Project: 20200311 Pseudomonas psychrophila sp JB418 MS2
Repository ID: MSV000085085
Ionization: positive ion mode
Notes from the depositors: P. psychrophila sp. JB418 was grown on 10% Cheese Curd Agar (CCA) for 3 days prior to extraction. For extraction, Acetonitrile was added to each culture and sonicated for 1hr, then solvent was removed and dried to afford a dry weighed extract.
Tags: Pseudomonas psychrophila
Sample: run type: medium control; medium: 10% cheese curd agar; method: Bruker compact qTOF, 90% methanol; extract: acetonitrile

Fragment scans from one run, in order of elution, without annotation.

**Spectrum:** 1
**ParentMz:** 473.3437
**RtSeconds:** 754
mz	Relative intensity
172.116	999
473.347	908
173.118	160
174.111	65
471.109	35
288.044	33

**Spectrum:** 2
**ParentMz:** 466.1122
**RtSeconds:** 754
mz	Relative intensity
172.114	999
219.025	779
466.111	560
205.007	545
464.302	393
207.004	329
246.047	329
263.031	323
247.056	320
214.998	311
221.014	280
464.334	277
464.366	277
231.050	247
229.041	244
216.998	241
463.290	225
231.011	210
346.100	198
367.282	183
205.998	180
173.128	174

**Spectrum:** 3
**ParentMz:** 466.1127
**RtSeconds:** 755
mz	Relative intensity
172.116	999
205.007	552
281.043	377
219.034	347
229.047	345
219.018	331
221.017	327
464.308	263
233.031	241
229.025	216
263.029	202
206.999	189
215.005	177
248.063	148
313.182	141
261.067	136
346.104	136
432.129	136
145.933	130
190.986	130
173.121	129
172.957	125

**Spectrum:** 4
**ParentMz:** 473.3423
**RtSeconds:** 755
mz	Relative intensity
172.116	999
473.343	775
173.118	132
174.111	70

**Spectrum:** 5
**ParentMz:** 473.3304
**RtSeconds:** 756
mz	Relative intensity
172.116	999
173.119	129
174.112	63

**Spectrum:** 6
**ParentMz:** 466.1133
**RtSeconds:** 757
mz	Relative intensity
172.115	999
205.004	660
466.115	562
464.305	447
229.018	247
233.038	231
219.026	195
247.057	193
206.011	191
172.955	189
146.947	177
264.042	177
207.003	174
281.044	150
203.000	148
231.023	140
464.355	140
232.027	138
159.997	132
189.017	132
215.002	130
434.124	130

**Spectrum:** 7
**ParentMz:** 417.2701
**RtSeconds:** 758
mz	Relative intensity
415.326	999
371.240	376
155.064	237
209.082	227
346.205	221

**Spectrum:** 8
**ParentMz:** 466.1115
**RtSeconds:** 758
mz	Relative intensity
172.116	999
219.021	816
205.008	613
464.301	502
221.017	393
233.041	383
281.043	329
206.997	311
157.002	292
263.031	280
229.048	274
231.042	260
432.118	230
463.319	228
144.921	215
145.006	205
297.056	205
188.994	190
298.046	188
232.020	183
216.010	180
247.054	180

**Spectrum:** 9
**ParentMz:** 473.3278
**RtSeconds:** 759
mz	Relative intensity
172.115	999
173.117	128
174.113	53
471.107	39

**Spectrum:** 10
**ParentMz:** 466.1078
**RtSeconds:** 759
mz	Relative intensity
172.117	999
205.009	363
229.043	314
219.024	268
220.029	253
215.008	203
281.042	188
221.032	187
182.025	182
232.036	157
313.126	157
464.311	134
176.970	130
229.016	129
230.046	125
170.107	122
464.397	119
265.030	116
144.931	114
261.067	114
299.124	112
173.958	107

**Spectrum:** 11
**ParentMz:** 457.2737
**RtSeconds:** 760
mz	Relative intensity
457.276	999
455.331	72
184.991	46
172.116	39
331.118	39
179.121	38
313.174	37

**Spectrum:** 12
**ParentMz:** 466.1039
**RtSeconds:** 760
mz	Relative intensity
172.117	999
205.007	640
219.021	569
466.111	443
229.040	401
464.313	340
247.052	202
215.005	186
249.050	177
232.035	147
233.041	146
281.039	143
263.033	141
313.126	133
206.998	132
159.021	131
231.041	100
235.035	95
206.020	92
173.039	90
189.982	88
200.976	88

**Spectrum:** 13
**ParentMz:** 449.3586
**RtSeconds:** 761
mz	Relative intensity
449.355	999
337.229	122
337.166	66
171.069	37
338.246	34
338.283	33
199.095	32
180.941	31
447.309	31
149.024	30
187.101	30
341.261	30
339.248	29
146.997	27
183.098	26
156.096	25
186.146	25
314.663	24
212.166	23
215.096	23
289.164	23
422.794	23

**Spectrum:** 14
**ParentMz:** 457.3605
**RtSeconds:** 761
mz	Relative intensity
455.322	999
313.162	757
455.407	666
170.975	615
169.016	545
165.097	525
455.448	484
374.245	444
331.125	434
455.523	434
212.108	424
178.045	403
306.212	403
357.238	403
363.163	403

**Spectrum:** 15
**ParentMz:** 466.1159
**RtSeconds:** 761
mz	Relative intensity
172.116	999
205.008	523
219.022	492
229.048	291
231.039	266
215.002	232
281.044	207
233.040	188
221.018	166
169.015	161
156.998	157
464.307	153
150.978	152
248.061	149
178.995	146
146.961	144
203.994	132
261.072	127
199.003	122
185.039	111
432.128	105
183.972	102

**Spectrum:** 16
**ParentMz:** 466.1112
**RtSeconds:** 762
mz	Relative intensity
172.114	999
205.005	588
466.111	556
219.020	529
464.307	386
206.996	328
247.051	291
281.042	286
229.017	245
263.029	228
265.029	205
229.047	195
256.075	190
434.133	178
221.021	176
233.038	171
463.295	160
433.137	153
171.946	143
215.000	140
295.056	132
215.025	128

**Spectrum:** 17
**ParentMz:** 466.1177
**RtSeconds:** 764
mz	Relative intensity
172.116	999
219.019	449
205.003	305
215.003	243
464.307	193
216.997	183
247.065	136
281.038	136
173.111	125
230.076	120
312.073	120
263.033	116
206.998	110
159.017	105
229.040	105
248.065	105
432.116	103
463.310	101
148.952	91
236.992	87
201.012	84
231.046	80

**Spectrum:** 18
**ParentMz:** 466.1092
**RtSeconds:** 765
mz	Relative intensity
172.116	999
205.009	574
219.019	520
466.108	419
281.052	274
221.016	215
215.000	200
232.981	172
357.182	141
464.315	139
313.121	135
200.990	120
233.032	119
249.049	112
261.071	112
312.101	112
216.997	111
207.003	107
159.026	104
220.030	102
145.955	99
162.961	98

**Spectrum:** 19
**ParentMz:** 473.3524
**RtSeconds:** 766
mz	Relative intensity
172.116	999
173.119	133
174.114	52
471.114	51
286.026	45
471.357	37
302.050	35

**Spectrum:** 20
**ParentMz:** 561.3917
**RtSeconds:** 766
mz	Relative intensity
561.397	999
559.396	68
559.435	28
387.020	26
281.043	23
195.167	22
376.162	22
396.221	19
559.336	16
321.085	16

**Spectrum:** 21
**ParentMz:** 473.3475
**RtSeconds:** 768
mz	Relative intensity
473.344	999
172.115	770
173.118	122
174.113	54
286.035	46
471.092	38
471.397	31
471.440	24

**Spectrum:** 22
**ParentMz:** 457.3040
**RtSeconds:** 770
mz	Relative intensity
455.340	999
159.105	314
256.084	278

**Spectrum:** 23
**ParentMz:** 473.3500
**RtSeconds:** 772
mz	Relative intensity
473.345	999
172.115	927
173.119	129
174.109	52
471.364	50
471.110	28

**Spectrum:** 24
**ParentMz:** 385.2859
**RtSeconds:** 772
mz	Relative intensity
180.933	999
203.934	527
249.044	505
283.170	505
206.001	494
172.124	483
370.206	472
383.334	472
166.069	461
201.943	461
264.046	450
294.325	450
351.338	450
352.030	439
270.955	384
196.060	373
341.263	373
164.979	362
211.940	351
197.029	340
146.938	329
178.937	318

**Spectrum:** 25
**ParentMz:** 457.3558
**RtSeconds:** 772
mz	Relative intensity
455.316	999
404.274	927
315.141	579
327.080	550
158.080	521
199.038	521
252.153	521
207.021	492
178.123	478
427.198	420
313.140	362
455.404	362
183.107	348
383.236	333

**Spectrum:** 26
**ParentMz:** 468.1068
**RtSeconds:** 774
mz	Relative intensity
172.116	999
219.019	132
205.008	130
281.040	99
215.001	93
468.109	92
466.113	86
206.996	62
173.114	59
229.040	59
286.038	58
144.953	50
357.175	47
172.949	44
313.130	42
263.020	39
157.005	35
221.016	34
231.034	34
249.046	34
236.997	33
216.996	32

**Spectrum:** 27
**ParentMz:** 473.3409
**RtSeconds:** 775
mz	Relative intensity
473.344	999
172.115	719
173.116	87
174.115	37
471.114	28
471.321	24
286.031	22
302.045	22

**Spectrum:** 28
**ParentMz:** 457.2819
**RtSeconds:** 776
mz	Relative intensity
457.277	999
455.327	89
455.381	47
315.184	30
157.142	29
251.187	28
172.118	25
189.175	24
160.113	23
443.316	21
455.213	21
439.335	19
288.125	19
364.139	18
337.793	18
455.264	18
425.333	17

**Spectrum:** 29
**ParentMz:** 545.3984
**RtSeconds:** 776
mz	Relative intensity
545.405	999
543.439	59
220.179	34
543.321	34
313.101	31

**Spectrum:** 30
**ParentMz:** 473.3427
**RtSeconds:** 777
mz	Relative intensity
473.344	999
172.115	581
173.116	118
174.116	43
471.108	29
173.140	26
288.033	22
268.023	22

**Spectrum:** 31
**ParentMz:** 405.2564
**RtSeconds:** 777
mz	Relative intensity
405.262	999
293.132	67
171.062	53
305.153	40
155.076	39
385.228	34
295.164	34
347.215	29
315.174	28
284.278	27
199.085	26
348.197	26
403.248	26
403.331	26
360.339	25
403.379	22
391.223	20
315.152	16
172.065	15

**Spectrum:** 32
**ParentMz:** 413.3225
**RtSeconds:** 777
mz	Relative intensity
413.320	999
285.179	56
369.251	47
151.077	45
302.152	45
289.727	41
326.370	41
151.054	37
327.216	37
402.252	36
258.048	35
351.071	34
188.018	32
396.353	31
384.266	30
356.734	29
322.360	26

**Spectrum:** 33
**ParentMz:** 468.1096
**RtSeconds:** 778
mz	Relative intensity
172.116	999
466.108	150
229.038	135
219.021	109
205.006	104
207.002	90
247.053	72
468.109	69
233.046	67
148.959	59
215.006	58
206.022	52
263.063	52
432.140	52
263.025	52
221.021	47
281.061	45
261.075	43
145.008	40
187.008	40
173.114	39
218.025	39

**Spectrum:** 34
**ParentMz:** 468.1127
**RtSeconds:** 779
mz	Relative intensity
172.116	999
205.007	148
466.105	92
219.021	89
221.016	74
214.999	71
468.111	69
207.000	66
263.035	57
229.050	50
247.057	49
217.006	45
173.119	41
231.007	41
433.143	40
281.038	39
215.998	33
286.033	32

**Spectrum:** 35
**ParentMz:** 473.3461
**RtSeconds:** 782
mz	Relative intensity
473.345	999
172.117	441
173.120	72
174.112	34
471.360	24
286.031	16
302.047	15
471.108	14

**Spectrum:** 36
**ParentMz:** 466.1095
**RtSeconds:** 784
mz	Relative intensity
172.114	999
219.022	428
205.006	357
466.103	300
215.005	252
229.042	210
207.008	155
221.018	153
233.044	148
464.302	132
464.326	120
229.013	113
231.027	90
159.021	82
261.086	80
281.043	78
217.009	76
234.045	76
261.030	76
226.011	74
464.249	73
297.044	72

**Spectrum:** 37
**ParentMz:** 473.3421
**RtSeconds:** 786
mz	Relative intensity
473.346	999
172.116	525
173.115	102
174.109	43
471.366	31
286.042	18

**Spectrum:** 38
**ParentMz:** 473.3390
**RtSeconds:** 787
mz	Relative intensity
473.344	999
172.115	634
173.125	56
174.110	38
288.032	29
471.325	24
471.106	22
270.022	21
471.367	19

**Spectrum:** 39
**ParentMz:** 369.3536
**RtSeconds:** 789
mz	Relative intensity
324.328	999
161.134	212
147.121	201
149.142	173
279.102	159

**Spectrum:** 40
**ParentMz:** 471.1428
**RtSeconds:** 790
mz	Relative intensity
172.115	999
173.119	125
469.384	58
174.116	42
286.035	34

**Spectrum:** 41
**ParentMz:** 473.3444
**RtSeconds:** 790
mz	Relative intensity
473.346	999
172.116	566
173.117	72
471.362	38
471.322	18
174.109	17

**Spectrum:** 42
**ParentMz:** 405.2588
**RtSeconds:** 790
mz	Relative intensity
405.264	999
293.139	62
294.138	36
196.112	32
180.088	30
181.087	29
193.100	26
184.078	24
211.150	22
179.127	22
391.226	22
391.266	21
253.128	20
284.284	18
333.159	16
167.078	16
178.082	15
187.075	15
263.052	15
337.203	15
347.188	15
155.064	15

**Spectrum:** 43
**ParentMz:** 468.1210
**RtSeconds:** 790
mz	Relative intensity
172.116	999
205.007	219
219.019	158
466.101	151
221.013	97
207.004	97
215.004	94
229.035	71
173.119	67
247.048	64
216.993	61
286.033	61
315.122	55
231.043	47
466.166	47
232.035	45
249.051	44
146.940	43
281.043	39
222.020	35
159.013	34
283.031	33

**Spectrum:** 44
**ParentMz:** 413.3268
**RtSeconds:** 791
mz	Relative intensity
413.327	999
302.253	26
208.964	24
269.168	23
229.195	23
259.050	23
314.209	23
261.039	22
277.036	22
395.218	22
201.032	21

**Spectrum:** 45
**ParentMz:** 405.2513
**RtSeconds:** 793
mz	Relative intensity
196.110	999
180.089	652
293.133	611
179.083	500
361.427	451
171.061	430
165.072	423
180.128	340
177.077	333
146.112	326
157.059	291
292.136	291
181.102	285
166.007	278
178.079	278
181.074	264
251.112	243
326.395	236
330.210	236
403.208	222
153.072	201
403.403	201

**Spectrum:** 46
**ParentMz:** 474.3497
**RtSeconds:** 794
mz	Relative intensity
474.349	999
172.116	908
173.122	156
174.112	81
288.033	57
472.360	35
175.115	31

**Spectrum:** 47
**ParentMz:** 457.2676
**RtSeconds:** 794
mz	Relative intensity
313.166	999
183.094	725
455.367	710
455.329	674
455.400	570
401.240	511
190.029	429
413.260	407
455.234	407
315.068	399
170.999	385
256.257	363
320.261	363
172.019	355
387.207	355
182.079	348
306.229	348
383.179	340
185.062	325
259.076	325

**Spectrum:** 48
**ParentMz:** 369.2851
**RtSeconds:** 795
mz	Relative intensity
324.329	999
212.137	232
325.332	232
283.260	165
324.388	137
336.084	135
302.167	112

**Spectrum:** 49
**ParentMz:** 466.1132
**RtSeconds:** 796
mz	Relative intensity
172.117	999
219.021	827
205.006	682
466.118	640
464.321	480
207.001	431
215.001	377
229.044	364
233.037	248
433.126	232
265.023	225
281.036	214
206.004	208
313.130	204
232.030	188
247.049	184
173.127	180
217.004	179
221.012	173
229.018	166
236.996	163
187.987	158

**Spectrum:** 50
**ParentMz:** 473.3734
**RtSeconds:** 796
mz	Relative intensity
172.116	999
173.119	124
174.112	74
471.369	50
471.335	40

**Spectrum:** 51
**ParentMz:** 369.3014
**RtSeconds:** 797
mz	Relative intensity
324.323	999
283.265	438
325.329	249

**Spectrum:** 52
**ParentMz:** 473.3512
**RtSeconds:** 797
mz	Relative intensity
172.116	999
173.118	127
174.112	78
471.362	54
471.101	47
288.046	31

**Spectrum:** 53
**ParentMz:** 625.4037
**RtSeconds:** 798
mz	Relative intensity
215.094	999
302.914	741
288.158	670
622.464	646
271.147	611
353.137	600
387.006	576

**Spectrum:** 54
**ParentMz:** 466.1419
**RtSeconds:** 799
mz	Relative intensity
172.114	999
219.021	515
205.007	425
464.305	348
229.044	315
215.006	312
206.999	302
229.013	222
247.061	172
263.031	163
216.995	144
221.016	144
281.049	137
433.140	131
230.046	129
231.039	122
217.015	111
220.030	109
313.119	108
221.050	101
463.304	97
248.067	92

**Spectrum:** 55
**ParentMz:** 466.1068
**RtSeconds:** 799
mz	Relative intensity
172.116	999
219.021	570
205.008	457
229.041	289
215.004	222
464.296	200
464.326	189
207.002	181
247.058	180
231.042	177
159.018	162
231.018	147
281.044	143
263.036	140
283.033	139
220.025	130
221.020	125
171.020	117
229.012	108
248.065	107
313.130	97
298.045	95

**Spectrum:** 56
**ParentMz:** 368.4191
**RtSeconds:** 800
mz	Relative intensity
324.324	999
325.344	272
228.138	179
172.098	147
324.372	147

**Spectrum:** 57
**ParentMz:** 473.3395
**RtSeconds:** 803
mz	Relative intensity
473.344	999
172.116	400
173.118	67
471.358	35
174.113	32
471.110	26
288.033	21
471.312	13
175.113	12

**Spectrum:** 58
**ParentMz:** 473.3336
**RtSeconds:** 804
mz	Relative intensity
172.115	999
173.121	156
174.109	64
471.361	56
286.034	48
471.102	43

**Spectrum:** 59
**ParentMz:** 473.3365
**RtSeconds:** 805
mz	Relative intensity
172.116	999
173.120	98
471.098	53
174.109	52
286.043	52
471.352	40

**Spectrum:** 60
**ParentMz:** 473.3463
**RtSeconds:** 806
mz	Relative intensity
473.346	999
172.115	360
173.119	62
471.353	23
286.041	15
174.120	11
298.032	11

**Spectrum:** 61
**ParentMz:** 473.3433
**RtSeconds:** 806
mz	Relative intensity
473.345	999
172.115	408
173.117	79
471.365	43
174.121	25
288.034	17
471.408	14
471.108	14

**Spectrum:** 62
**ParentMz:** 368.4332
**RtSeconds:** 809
mz	Relative intensity
324.325	999
325.341	316
366.340	184

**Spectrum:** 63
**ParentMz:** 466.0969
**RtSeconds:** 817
mz	Relative intensity
172.115	999
205.002	434
219.022	408
464.306	376
229.018	264
215.001	184
229.040	164
463.302	160
281.043	151
221.024	139
313.116	133
206.997	132
357.195	125
145.940	122
263.028	120
231.038	109
231.014	108
433.130	108
262.070	107
464.355	106
165.960	99
220.025	98
